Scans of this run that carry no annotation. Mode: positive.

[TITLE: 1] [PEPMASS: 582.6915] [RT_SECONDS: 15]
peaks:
112.8953; 19 / 114.8929; 9
174.8949; 3 / 196.8768; 5
212.8513; 100 / 214.8495; 25
286.7834; 4 / 330.7705; 3
352.7564; 9 / 354.7560; 4
368.7315; 7 / 370.7667; 9
372.7642; 4 / 386.7407; 9
388.7343; 4

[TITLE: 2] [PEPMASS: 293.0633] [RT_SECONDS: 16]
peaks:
82.0669; 9 / 84.0439; 13
95.0485; 10 / 110.0716; 37
112.8957; 10 / 116.0692; 5
121.0296; 7 / 126.0523; 6
129.1046; 6 / 130.0513; 6
138.0542; 12 / 144.0656; 5
156.0794; 10 / 159.0747; 7
160.0937; 5 / 174.0823; 5
174.8950; 55 / 176.0696; 6
176.8931; 8 / 178.0913; 5
179.0901; 6 / 196.8781; 100
203.0515; 6 / 209.1274; 10
210.1358; 6 / 212.8536; 8
214.8483; 8 / 239.1402; 5

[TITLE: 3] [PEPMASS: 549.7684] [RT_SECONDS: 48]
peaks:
70.0652; 22 / 126.0547; 5
127.0863; 88 / 128.0897; 9
130.0502; 4 / 147.0766; 15
155.0814; 100 / 156.0839; 7
224.1380; 4 / 226.1165; 4
227.1032; 4 / 244.1288; 38
245.1304; 6 / 252.1334; 12
301.1515; 9 / 398.2023; 18
424.2014; 6 / 448.1895; 3
472.7313; 13 / 473.2294; 6
476.2219; 4 / 477.2373; 4
493.2121; 4 / 521.2568; 6
541.2559; 3 / 549.7669; 54

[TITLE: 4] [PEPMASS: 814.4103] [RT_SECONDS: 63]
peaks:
110.0710; 1 / 257.1256; 2
275.1344; 1 / 328.2115; 3
370.2364; 2 / 380.1620; 1
412.1949; 1 / 655.3455; 1
663.3398; 1 / 663.8440; 1
668.8339; 2 / 677.3494; 1
677.8508; 1 / 732.8605; 2
733.3634; 1 / 741.3771; 1
741.8734; 1 / 742.3708; 1
750.3763; 2 / 750.8858; 2
751.3770; 1 / 792.4050; 1
797.8865; 1 / 805.8984; 7
806.3990; 9 / 806.8973; 4
807.4078; 2 / 814.4093; 100

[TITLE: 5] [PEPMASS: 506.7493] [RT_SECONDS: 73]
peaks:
70.0651; 10 / 127.0860; 38
128.0897; 5 / 147.0767; 6
155.0810; 26 / 213.1212; 2
244.1277; 10 / 245.1298; 2
266.1127; 5 / 371.1882; 6
385.1878; 7 / 385.6936; 4
394.1948; 5 / 433.7168; 4
442.7190; 31 / 443.2215; 12
443.7237; 5 / 476.2192; 4
477.2198; 3 / 478.2333; 3
479.7572; 3 / 480.2581; 2
484.2397; 7 / 484.7377; 9
498.2366; 13 / 498.7369; 5
499.2306; 2 / 506.7481; 100

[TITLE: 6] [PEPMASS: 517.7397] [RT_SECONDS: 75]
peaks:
70.0658; 5 / 127.0857; 13
155.0813; 13 / 158.9622; 4
181.0713; 14 / 254.1608; 4
266.1087; 9 / 276.1421; 4
315.1186; 5 / 370.6618; 4
372.1613; 15 / 372.6623; 9
393.1702; 5 / 396.1793; 6
405.1843; 6 / 442.1929; 4
453.7115; 9 / 471.2302; 4
496.7276; 4 / 501.2114; 4
506.2206; 8 / 506.7170; 5
509.2256; 28 / 509.7291; 16
514.7313; 21 / 515.2327; 14
515.7354; 6 / 517.7397; 100

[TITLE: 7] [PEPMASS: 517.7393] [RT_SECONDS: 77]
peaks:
70.0653; 4 / 127.0853; 11
155.0811; 8 / 181.0709; 4
195.1106; 3 / 254.1575; 4
266.1112; 8 / 276.1426; 5
315.1216; 5 / 370.6597; 4
371.1581; 3 / 372.1612; 17
372.6617; 7 / 373.1611; 3
396.1805; 5 / 453.7103; 6
483.7005; 3 / 496.7306; 5
497.7204; 4 / 506.2198; 4
508.7376; 4 / 509.2261; 20
509.7278; 13 / 510.2276; 5
514.7319; 21 / 515.2303; 15
515.7315; 4 / 517.7393; 100

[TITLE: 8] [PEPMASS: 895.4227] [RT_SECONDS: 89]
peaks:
127.0855; 4 / 155.0803; 8
244.1284; 10 / 252.1326; 2
269.1610; 3 / 323.1702; 2
331.1598; 4 / 380.1920; 7
437.2119; 4 / 454.2393; 3
498.2294; 3 / 508.2503; 3
516.2382; 2 / 541.2687; 3
548.2449; 4 / 565.2709; 11
566.2729; 2 / 634.2901; 4
635.2797; 5 / 636.2825; 2
652.3016; 22 / 653.3054; 6
741.3499; 6 / 742.3530; 2
838.4051; 2 / 877.4117; 2
878.4027; 3 / 895.4232; 100

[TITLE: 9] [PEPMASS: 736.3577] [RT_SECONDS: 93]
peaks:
110.0705; 19 / 167.0924; 3
197.1021; 13 / 214.1285; 12
226.1179; 3 / 241.0808; 5
257.1235; 13 / 258.1079; 9
266.1242; 5 / 275.1340; 6
412.1920; 7 / 439.2371; 4
496.2613; 6 / 526.2363; 5
585.2974; 13 / 585.7996; 7
599.2939; 11 / 599.7970; 6
607.8068; 11 / 608.3088; 6
663.3225; 14 / 663.8242; 10
664.3257; 6 / 727.3512; 4
727.8472; 14 / 728.3462; 11
728.8520; 5 / 736.3575; 100

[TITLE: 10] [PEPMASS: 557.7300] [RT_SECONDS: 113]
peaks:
70.0649; 33 / 110.0697; 36
126.0541; 26 / 127.0852; 41
155.0806; 26 / 235.1169; 87
236.1210; 19 / 244.1286; 25
314.1600; 32 / 341.6809; 23
358.1442; 25 / 372.1423; 41
380.6540; 34 / 390.2074; 43
390.7106; 18 / 422.1714; 36
422.6675; 28 / 438.7378; 19
487.2609; 39 / 487.7614; 23
493.7004; 28 / 496.7100; 37
535.2191; 19 / 538.2292; 24
546.7840; 31 / 549.2162; 49
549.7176; 31 / 557.7291; 100

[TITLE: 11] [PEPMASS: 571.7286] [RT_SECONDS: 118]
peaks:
127.0856; 27 / 128.0877; 4
147.0739; 5 / 155.0796; 17
156.0827; 3 / 205.0955; 4
226.1159; 7 / 244.1287; 12
288.0918; 16 / 323.1671; 4
363.1238; 3 / 375.0891; 4
447.1908; 4 / 471.2398; 5
473.1742; 4 / 491.1830; 7
498.2448; 5 / 513.1579; 8
525.2443; 3 / 528.2511; 6
534.7375; 4 / 550.7322; 5
560.2106; 4 / 563.2130; 4
568.7189; 17 / 569.2230; 14
569.7214; 8 / 571.7294; 100

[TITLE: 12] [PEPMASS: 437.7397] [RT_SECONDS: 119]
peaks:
70.0650; 32 / 84.0804; 3
98.0592; 14 / 126.0538; 20
127.0855; 100 / 128.0883; 8
129.1009; 47 / 130.0485; 5
130.1033; 4 / 147.0750; 19
155.0801; 81 / 156.0830; 8
167.1165; 8 / 186.1221; 36
187.1242; 3 / 195.1115; 13
227.1017; 6 / 244.1272; 72
245.1300; 11 / 252.1321; 13
283.1746; 53 / 284.1764; 9
312.1767; 6 / 349.1851; 3
360.7030; 4 / 372.2223; 5
380.2265; 52 / 381.2289; 12

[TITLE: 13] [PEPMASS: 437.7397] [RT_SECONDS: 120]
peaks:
70.0648; 33 / 84.0803; 3
98.0593; 15 / 126.0538; 20
127.0855; 100 / 128.0882; 9
129.1011; 45 / 130.0489; 4
147.0750; 18 / 155.0802; 78
156.0833; 7 / 167.1166; 9
172.1066; 4 / 186.1223; 36
187.1246; 3 / 195.1116; 13
196.1103; 3 / 227.1011; 6
244.1274; 69 / 245.1302; 9
252.1321; 11 / 283.1745; 53
284.1771; 10 / 312.1771; 6
372.2216; 5 / 380.2265; 49
381.2290; 13 / 429.2420; 3

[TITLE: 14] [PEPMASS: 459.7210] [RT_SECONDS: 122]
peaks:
70.0649; 28 / 127.0854; 33
129.0999; 18 / 155.0792; 34
213.1222; 17 / 226.1180; 13
244.1268; 20 / 257.1075; 25
266.1066; 12 / 280.1193; 30
335.1531; 87 / 335.6516; 56
336.1511; 19 / 344.1584; 29
344.6609; 12 / 369.6810; 17
370.1811; 15 / 383.6787; 11
392.6850; 19 / 434.2014; 45
434.7031; 30 / 448.1996; 48
448.7002; 33 / 451.2133; 23
456.7153; 52 / 457.2156; 54
457.7115; 13 / 459.7218; 100

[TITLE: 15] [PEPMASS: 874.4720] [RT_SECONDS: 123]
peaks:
127.0855; 3 / 155.0803; 11
156.0815; 1 / 195.1104; 2
224.1375; 1 / 234.1228; 1
244.1283; 2 / 252.1329; 9
253.1354; 1 / 283.1754; 3
349.1850; 7 / 350.1895; 2
372.2197; 2 / 380.2268; 11
381.2288; 3 / 477.2777; 16
478.2806; 5 / 503.2558; 2
526.2946; 2 / 574.3307; 1
623.3479; 9 / 624.3523; 4
631.3528; 11 / 632.3530; 4
720.3995; 13 / 721.4023; 5
722.4037; 1 / 874.4720; 100

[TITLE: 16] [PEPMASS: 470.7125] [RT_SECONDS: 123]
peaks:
70.0646; 6 / 110.0716; 4
127.0841; 9 / 129.1012; 3
147.0763; 5 / 155.0817; 4
212.1016; 3 / 227.1013; 3
244.1292; 6 / 274.1515; 3
288.0928; 7 / 329.1466; 3
335.1494; 6 / 416.1859; 13
417.1912; 3 / 440.2240; 6
441.2237; 4 / 449.7194; 3
450.2083; 3 / 454.2401; 7
459.6857; 3 / 462.2110; 5
464.2104; 4 / 467.7042; 12
468.2018; 7 / 470.7111; 100

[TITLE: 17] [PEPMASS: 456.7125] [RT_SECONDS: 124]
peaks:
84.0805; 14 / 127.0856; 30
129.1015; 30 / 155.0798; 20
226.1167; 11 / 244.1270; 34
257.1087; 16 / 271.1054; 12
280.1180; 31 / 326.1458; 11
335.1527; 100 / 336.1547; 17
344.1584; 28 / 344.6585; 15
369.6803; 20 / 370.1862; 11
383.1852; 13 / 383.6781; 22
384.1772; 12 / 392.6849; 26
393.1840; 12 / 425.1962; 23
425.7009; 14 / 434.2009; 43
434.7040; 25 / 448.1996; 46
448.7004; 22 / 456.7111; 64

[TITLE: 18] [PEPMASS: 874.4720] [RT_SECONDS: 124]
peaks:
127.0854; 3 / 155.0800; 10
195.1112; 2 / 234.1207; 1
244.1280; 2 / 252.1324; 9
253.1344; 1 / 283.1753; 2
349.1847; 7 / 350.1877; 1
372.2213; 1 / 380.2267; 11
381.2300; 2 / 477.2777; 16
478.2803; 5 / 503.2543; 2
526.2956; 2 / 623.3461; 9
624.3480; 2 / 631.3505; 10
632.3530; 4 / 720.3963; 15
721.4031; 5 / 722.4030; 2
817.4493; 1 / 856.4651; 1
857.4522; 1 / 874.4708; 100

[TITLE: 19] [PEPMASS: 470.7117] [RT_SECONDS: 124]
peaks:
70.0630; 6 / 98.0608; 3
127.0853; 7 / 147.0728; 3
244.1236; 5 / 255.1431; 3
283.1754; 3 / 288.0938; 8
343.1658; 3 / 383.6757; 3
398.1789; 3 / 416.1794; 13
417.1897; 5 / 434.7245; 3
440.2271; 3 / 449.7145; 3
459.1804; 6 / 461.7077; 3
464.2266; 5 / 467.7006; 10
468.2087; 11 / 468.7078; 5
470.7124; 100

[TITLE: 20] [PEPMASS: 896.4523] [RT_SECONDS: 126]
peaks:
155.0803; 1 / 542.2641; 1
623.3437; 1 / 631.3615; 1
720.3974; 1 / 742.3785; 1
768.3914; 2 / 874.4725; 5
875.4778; 1 / 876.4706; 1
879.4451; 1 / 880.4348; 1
896.4524; 100

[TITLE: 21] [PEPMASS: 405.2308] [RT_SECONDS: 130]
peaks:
72.0802; 4 / 86.0960; 31
114.0900; 7 / 159.1111; 100
160.1140; 10 / 187.1056; 25
219.1310; 14

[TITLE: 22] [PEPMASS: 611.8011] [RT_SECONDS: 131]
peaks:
70.0650; 15 / 126.0541; 16
127.0852; 75 / 129.1017; 12
155.0800; 100 / 167.1167; 11
207.0860; 20 / 219.1110; 52
220.1126; 16 / 226.1167; 33
235.0819; 38 / 244.1269; 83
245.1315; 14 / 247.1057; 50
248.1060; 12 / 252.1317; 14
283.1358; 12 / 354.1963; 43
461.7397; 16 / 462.2392; 11
507.7511; 28 / 508.2478; 13
561.2434; 11 / 582.2894; 14
584.7845; 39 / 585.2909; 36
585.7833; 16 / 600.3006; 17

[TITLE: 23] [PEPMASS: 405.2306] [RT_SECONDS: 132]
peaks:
72.0803; 4 / 86.0959; 27
110.0702; 3 / 114.0902; 6
159.1110; 100 / 160.1140; 8
187.1057; 20 / 219.1304; 11

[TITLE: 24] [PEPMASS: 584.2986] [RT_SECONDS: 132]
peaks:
70.0645; 14 / 98.0594; 13
122.0695; 16 / 126.0535; 28
127.0858; 27 / 150.0643; 11
155.0794; 38 / 167.0905; 49
167.1165; 14 / 178.0592; 46
195.0858; 100 / 195.1098; 26
196.0886; 10 / 226.1176; 11
244.1270; 59 / 263.1120; 16
292.1361; 11 / 341.6824; 24
342.1833; 15 / 390.2070; 73
390.7102; 34 / 391.2097; 10
438.7327; 35 / 439.2314; 31
487.2586; 95 / 487.7605; 54
488.2613; 20 / 584.2976; 8

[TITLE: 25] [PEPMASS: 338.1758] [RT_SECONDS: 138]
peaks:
70.0646; 67 / 84.0795; 12
93.0439; 4 / 98.0592; 10
110.0700; 100 / 111.0725; 6
126.0536; 8 / 127.0851; 42
129.1006; 71 / 130.1039; 4
138.0644; 5 / 147.0747; 7
155.0795; 16 / 162.1008; 29
166.0590; 27 / 177.1002; 5
186.1216; 41 / 195.1104; 7
207.1210; 21 / 217.1057; 7
235.1165; 48 / 236.1192; 6
244.1273; 15 / 245.1104; 55
246.1142; 5 / 274.1272; 17
283.1733; 27 / 332.1692; 4

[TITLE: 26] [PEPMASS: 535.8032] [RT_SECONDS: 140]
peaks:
70.0648; 11 / 112.0856; 4
126.0535; 6 / 127.0851; 6
129.1007; 11 / 130.0483; 8
147.0747; 37 / 155.0796; 7
157.1064; 6 / 162.1113; 13
167.1161; 4 / 176.1087; 14
195.1106; 12 / 227.1003; 11
237.1323; 5 / 244.1265; 100
245.1293; 14 / 254.1582; 16
269.1585; 8 / 283.1737; 7
333.1994; 6 / 351.2101; 4
366.2098; 7 / 380.2253; 13
462.7707; 4 / 463.2652; 8
477.2772; 6 / 535.8028; 31

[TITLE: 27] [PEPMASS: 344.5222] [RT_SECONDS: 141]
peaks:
70.0646; 100 / 71.0674; 6
84.0795; 12 / 98.0592; 8
112.0855; 13 / 113.0696; 11
115.0851; 10 / 126.0530; 8
127.0851; 60 / 129.1003; 43
151.1209; 8 / 155.0795; 21
167.1158; 8 / 172.1057; 27
185.1007; 31 / 186.1208; 21
192.1115; 10 / 194.1258; 15
195.1108; 26 / 209.1370; 10
212.1367; 13 / 237.1319; 25
245.1102; 47 / 254.1583; 34
283.1734; 30 / 306.1890; 10
311.1791; 8 / 334.1839; 8

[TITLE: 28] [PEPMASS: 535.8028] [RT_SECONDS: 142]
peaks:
70.0647; 18 / 126.0534; 8
127.0853; 11 / 129.1006; 21
130.0482; 10 / 147.0744; 40
155.0793; 15 / 157.1061; 6
162.1110; 12 / 164.1084; 18
176.1083; 13 / 178.1060; 16
195.1102; 14 / 227.0991; 12
244.1261; 100 / 245.1108; 58
246.1134; 7 / 252.1310; 6
254.1585; 17 / 258.1532; 11
269.1572; 9 / 283.1737; 13
333.1999; 6 / 366.2093; 9
380.2253; 20 / 463.2631; 11
477.2759; 10 / 535.8019; 22

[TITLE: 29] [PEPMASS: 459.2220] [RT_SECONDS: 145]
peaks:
70.0646; 35 / 126.0531; 16
127.0852; 76 / 128.0886; 10
130.0481; 15 / 139.0848; 11
147.0749; 39 / 155.0795; 100
156.0818; 9 / 167.0796; 20
167.1166; 12 / 195.1109; 20
212.1004; 17 / 226.1156; 8
227.1010; 19 / 244.1261; 94
245.1287; 13 / 252.1314; 23
281.1213; 16 / 298.1472; 10
309.1523; 11 / 324.1143; 8
326.1420; 25 / 349.1833; 13
378.1740; 20 / 406.1699; 11
406.2032; 9 / 423.1928; 23

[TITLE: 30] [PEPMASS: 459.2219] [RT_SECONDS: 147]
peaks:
70.0644; 34 / 98.0588; 49
126.0532; 65 / 127.0848; 7
129.1004; 40 / 130.0480; 7
147.0745; 28 / 155.0795; 13
167.1155; 26 / 186.1211; 32
195.1102; 36 / 227.0997; 9
244.1261; 100 / 245.1289; 11
252.1309; 8 / 269.1575; 5
283.1730; 63 / 284.1758; 9
312.1752; 34 / 312.6764; 10
360.7011; 23 / 361.2028; 8
372.2191; 6 / 380.2247; 70
381.2273; 13 / 409.2270; 13
409.7280; 5 / 429.2399; 5

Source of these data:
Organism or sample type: Homo sapiens
Instrument: maXis
Study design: Saliva from ten healthy volunteers was collected at nine time points over a day, with some time points taken before and after tooth brushing. The study profiles saliva metabolite variation over time and with brushing.
Extract: methanol
Time: time point 9
Material: saliva
Title: SEED - Saliva Metabolomics
